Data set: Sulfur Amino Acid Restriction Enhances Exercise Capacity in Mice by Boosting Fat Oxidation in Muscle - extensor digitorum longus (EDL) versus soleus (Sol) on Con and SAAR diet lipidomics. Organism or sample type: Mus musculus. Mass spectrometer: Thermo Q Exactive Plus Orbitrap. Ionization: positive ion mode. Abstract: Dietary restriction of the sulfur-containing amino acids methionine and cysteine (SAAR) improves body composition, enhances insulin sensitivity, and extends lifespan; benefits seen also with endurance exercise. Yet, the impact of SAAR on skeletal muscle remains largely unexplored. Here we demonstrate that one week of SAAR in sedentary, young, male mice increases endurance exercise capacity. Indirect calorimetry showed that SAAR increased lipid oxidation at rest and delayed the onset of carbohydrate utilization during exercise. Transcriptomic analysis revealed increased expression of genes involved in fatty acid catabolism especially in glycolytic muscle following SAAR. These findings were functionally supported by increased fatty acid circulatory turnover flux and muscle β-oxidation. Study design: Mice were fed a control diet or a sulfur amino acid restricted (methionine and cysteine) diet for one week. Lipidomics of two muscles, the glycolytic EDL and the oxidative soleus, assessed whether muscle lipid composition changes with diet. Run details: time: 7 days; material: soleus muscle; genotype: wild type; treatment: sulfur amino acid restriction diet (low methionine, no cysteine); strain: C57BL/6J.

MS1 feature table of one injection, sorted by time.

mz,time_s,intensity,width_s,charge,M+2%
554.514,680,3.4e5,55,-,-
459.417,682,2.0e6,10,1,-
433.415,682,1.8e6,8,1,-
719.644,682,1.3e6,8,1,-
524.540,682,1.3e6,10,1,-
382.307,682,1.2e6,10,1,-
482.493,682,1.2e6,10,1,-
461.446,682,9.3e5,8,1,-
658.459,682,8.0e5,29,1,-
405.383,682,7.7e5,10,1,-
510.524,682,7.2e5,10,1,-
796.753,682,4.4e5,7,-,-
608.597,683,6.7e5,14,1,-
524.503,684,2.8e6,15,1,-
298.310,684,2.4e6,10,1,-
594.581,684,1.8e6,15,1,-
836.542,684,7.3e5,11,1,-
884.542,684,7.0e5,11,1,-
822.527,684,6.8e5,15,1,-
580.566,684,6.6e5,17,1,-
606.581,684,4.6e5,15,1,-
788.542,684,4.0e5,7,1,-
608.560,684,3.8e5,18,-,-
469.272,684,3.4e5,7,-,-
507.477,686,2.9e6,14,1,5
772.584,686,4.8e5,6,-,-
368.294,686,4.7e5,13,-,-
750.602,686,4.1e5,6,-,-
529.458,686,3.6e5,15,-,-
612.581,686,3.6e5,10,-,-
594.545,686,3.5e5,21,-,-
640.613,687,7.4e5,11,1,-
372.325,687,5.4e5,10,-,-
453.466,687,4.8e5,10,-,-
492.404,689,1.6e6,11,1,-
429.239,689,8.8e5,10,1,-
850.594,689,7.9e5,10,1,-
400.341,689,5.6e5,11,-,-
449.337,689,5.6e5,11,-,-
326.341,689,4.5e5,11,-,-
261.148,689,4.2e5,10,-,-
458.398,689,3.4e5,10,-,-
408.325,690,2.4e6,11,1,6
508.457,690,9.4e5,11,1,-
450.357,690,6.2e5,13,-,-
336.312,690,4.5e5,10,-,-
980.608,690,3.4e5,10,1,-
444.368,691,8.4e5,15,-,-
495.430,691,7.6e5,11,1,-
357.299,691,4.4e5,10,-,-
783.574,693,1.1e6,8,1,-
950.634,693,6.0e5,13,1,-
393.296,694,1.3e6,10,1,-
470.420,694,9.8e5,10,1,-
259.190,694,6.9e5,10,-,-
416.372,694,5.5e5,10,-,-
458.420,694,3.7e5,8,-,-
378.229,697,1.5e6,10,-,-
582.545,698,8.6e5,24,1,-
374.326,698,7.4e5,10,-,-
780.517,698,5.9e5,17,1,-
415.356,698,4.8e5,97,1,-
341.304,700,4.4e5,14,-,-
588.582,700,4.0e5,10,-,-
447.404,700,3.6e5,13,-,-
565.519,700,3.5e5,23,-,-
451.450,700,3.5e5,14,-,-
808.548,701,8.5e5,11,1,-
464.430,701,8.1e5,10,-,-
320.175,701,7.8e5,9,-,-
360.168,701,5.1e5,10,-,-
780.754,701,3.5e5,63,-,-
788.723,703,3.3e6,49,1,14
616.613,703,1.2e6,10,1,-
367.356,703,1.1e6,52,1,-
345.314,703,9.6e5,94,-,-
658.292,703,5.5e5,10,-,-
519.513,704,8.6e5,11,1,-
814.559,704,4.1e5,10,1,-
818.590,706,1.9e6,24,1,11
575.305,706,1.7e6,9,1,28
662.409,706,6.9e5,10,1,-
361.345,706,6.1e5,56,-,-
400.341,706,5.6e5,14,-,-
368.185,706,4.1e5,9,-,-
762.506,706,4.0e5,13,1,-
802.595,706,3.8e5,10,-,-
386.341,707,6.4e5,14,1,-
352.357,707,5.3e5,10,-,-
768.754,707,4.9e5,51,-,-
542.477,708,9.7e5,14,1,-
381.314,708,7.1e5,11,1,-
874.566,710,1.4e6,10,1,17
385.346,710,7.5e5,10,1,-
453.429,710,6.0e5,11,1,-
522.472,710,3.8e5,10,-,-
273.257,710,3.5e5,20,-,-
879.521,710,3.4e5,8,-,-
360.289,711,4.1e5,8,-,-
343.262,711,3.6e5,8,-,-
